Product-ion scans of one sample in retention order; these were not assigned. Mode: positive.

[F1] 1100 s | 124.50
peak_mz	Abundance [%]
122.092	9
121.086	7
121.027	9
120.080	8
119.087	14
118.084	100
116.061	8
115.055	7
111.091	7
109.011	9
108.079	11
107.074	11
106.063	7
93.054	16
91.052	17
84.082	8
80.050	12
77.037	9
73.063	15
72.080	19
70.063	8
67.054	8
65.038	25
59.071	21
59.048	34
58.065	71
57.037	7
55.054	7

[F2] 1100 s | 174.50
peak_mz	Abundance [%]
170.089	10
169.074	11
163.041	24
162.110	27
161.095	21
158.152	100
158.097	19
156.078	12
149.024	45
145.075	11
135.101	12
135.042	27
133.064	16
128.058	11
121.099	11
121.029	11
119.083	13
117.062	13
115.053	13
107.046	15
105.067	16
102.091	10
95.086	10
91.052	16
81.068	10
79.054	13
77.040	13
55.053	12

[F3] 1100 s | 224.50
peak_mz	Abundance [%]
220.184	26
219.180	21
217.113	27
214.090	20
211.204	19
207.166	15
206.162	19
205.162	73
203.150	15
179.107	19
177.059	21
173.084	16
165.055	26
159.121	18
159.066	34
149.025	100
145.101	26
129.071	20
128.064	15
107.087	18
95.087	18
93.071	25
91.054	17
83.085	15
77.040	21
73.065	24
57.071	22
55.054	17

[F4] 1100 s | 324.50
peak_mz	Abundance [%]
321.240	11
321.139	12
317.116	13
316.282	10
315.253	11
314.341	12
313.238	22
309.243	13
309.209	13
307.251	16
305.300	10
305.142	9
304.299	66
303.233	18
293.220	10
292.253	14
291.251	100
283.182	14
279.232	13
249.180	16
197.118	9
163.076	34
151.095	32
147.080	51
133.091	24
112.896	20
111.116	13
89.060	14

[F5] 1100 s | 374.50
peak_mz	Abundance [%]
371.102	19
367.213	18
366.293	16
365.277	28
365.208	18
365.136	15
363.305	11
359.301	17
357.269	27
356.357	11
355.232	14
353.275	20
352.305	17
351.253	14
347.283	22
336.282	19
335.279	100
321.241	14
315.235	16
239.150	23
195.123	25
163.075	66
161.134	16
149.022	43
147.079	13
133.086	35
129.057	13
89.060	24

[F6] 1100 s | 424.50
peak_mz	Abundance [%]
421.331	12
421.233	21
420.271	12
419.260	34
418.274	32
417.259	100
416.331	13
415.317	15
412.313	26
411.305	41
410.298	19
409.282	22
408.319	14
407.325	20
404.261	12
403.286	15
401.286	19
401.189	16
395.303	17
393.291	19
391.275	19
375.286	26
357.270	26
283.178	13
261.184	16
177.112	18
133.085	33
89.058	16

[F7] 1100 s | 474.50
peak_mz	Abundance [%]
472.336	11
470.360	11
469.376	15
468.377	44
467.358	60
465.344	24
465.252	15
463.328	16
463.279	21
462.289	24
461.287	100
459.307	10
452.360	20
451.361	39
451.275	25
446.117	15
445.117	32
443.307	14
437.325	18
433.324	14
429.087	21
363.310	15
341.015	27
184.071	32
177.111	12
147.065	15
133.084	18
104.105	14

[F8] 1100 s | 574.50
peak_mz	Abundance [%]
572.372	99
571.339	35
567.315	12
565.345	18
564.427	19
563.334	16
563.206	39
561.326	37
560.314	80
559.306	16
557.317	17
556.406	36
555.341	21
554.350	14
553.372	22
551.348	19
540.385	14
539.376	24
513.416	28
512.416	100
501.238	16
496.395	15
495.388	39
490.320	17
489.317	61
351.322	12
227.201	24
184.070	20

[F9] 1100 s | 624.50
peak_mz	Abundance [%]
622.364	32
621.357	100
620.385	17
619.354	28
617.452	21
617.180	20
616.464	20
616.170	35
613.416	17
613.184	19
612.175	40
611.334	25
611.178	57
610.326	33
610.182	89
609.224	27
608.232	32
607.362	18
607.228	74
605.339	19
600.443	16
556.436	47
534.342	22
533.344	75
357.069	16
356.070	18
355.070	49
227.200	41

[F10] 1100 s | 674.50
peak_mz	Abundance [%]
672.439	12
671.460	17
667.382	21
666.389	32
665.448	37
665.383	68
664.458	100
663.412	18
662.414	13
661.423	11
660.482	13
659.331	11
656.326	12
655.345	24
653.437	15
653.250	20
652.263	19
651.385	19
651.251	71
647.430	17
617.190	13
616.178	13
577.371	27
429.085	12
355.065	9
227.198	12
184.074	26
133.085	10

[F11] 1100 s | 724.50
peak_mz	Abundance [%]
720.555	3
718.579	3
717.570	5
717.390	4
716.483	5
715.484	5
714.455	4
713.448	7
711.504	6
710.476	19
709.495	47
709.400	8
708.489	100
707.449	3
704.581	4
704.418	3
703.574	15
703.395	3
702.371	3
701.567	3
701.367	5
693.465	3
692.457	7
691.471	14
277.218	7
184.073	17
177.112	4
133.086	4

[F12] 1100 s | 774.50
peak_mz	Abundance [%]
772.528	3
770.532	5
769.516	4
768.557	4
764.510	4
761.570	8
760.571	19
760.217	5
759.574	49
759.228	4
758.569	86
758.219	3
757.541	6
757.449	6
756.562	5
755.514	6
755.442	3
754.516	18
754.454	4
753.513	47
752.512	100
751.469	3
737.462	5
736.481	7
735.475	10
277.217	5
184.072	49
133.085	5

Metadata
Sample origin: Homo sapiens
Mass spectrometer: TripleTOF 5600+
Material: serum
Clinical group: NASH with hepatocellular carcinoma
Method: SWATH positive mode
Study: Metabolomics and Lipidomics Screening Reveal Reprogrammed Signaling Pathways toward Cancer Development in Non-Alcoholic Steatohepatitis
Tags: NASH, HCC, Cancer, Metabolomics
